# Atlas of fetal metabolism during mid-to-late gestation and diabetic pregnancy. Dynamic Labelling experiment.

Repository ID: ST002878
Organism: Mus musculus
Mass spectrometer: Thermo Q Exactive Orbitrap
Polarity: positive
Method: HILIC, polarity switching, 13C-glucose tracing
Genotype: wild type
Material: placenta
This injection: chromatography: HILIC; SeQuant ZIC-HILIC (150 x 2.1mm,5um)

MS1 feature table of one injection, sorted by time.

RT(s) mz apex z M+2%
714 236.0804 2.5e3 - -
717 144.9270 6.6e4 - -
717 234.9168 5.6e4 - -
717 290.8829 7.9e3 - -
717 621.3154 6.6e3 - -
717 264.8882 5.8e3 - -
717 316.1869 4.7e3 - -
717 204.9219 4.3e3 - -
717 422.8644 4.0e3 - -
717 83.0859 3.9e3 - -
717 828.0840 3.8e3 - -
717 378.8991 3.0e3 - -
717 206.0663 2.6e3 - -
717 120.0807 2.6e3 - -
717 279.1002 2.2e3 - -
720 274.9091 3.5e4 - -
720 88.1124 2.0e4 - -
720 340.8806 1.6e4 - -
720 344.8905 5.4e3 - -
720 356.8542 4.2e3 - -
720 250.9990 2.8e3 - -
720 130.1224 2.5e3 - -
720 171.1200 2.2e3 - -
724 366.8722 5.1e3 - -
724 446.8426 3.8e3 - -
724 130.9574 3.6e3 - -
724 208.9382 3.0e3 - -
724 138.0910 2.7e3 - -
724 110.1045 2.4e3 - -
724 452.3194 2.4e3 - -
724 290.8520 2.3e3 - -
727 487.2112 3.6e4 1 -
727 250.8908 1.1e4 - -
727 509.1931 1.0e4 - -
727 296.0503 9.8e3 - -
727 380.8729 7.0e3 - -
727 531.1741 5.7e3 - -
727 256.0579 4.2e3 - -
727 227.1999 4.0e3 - -
727 332.1839 3.1e3 - -
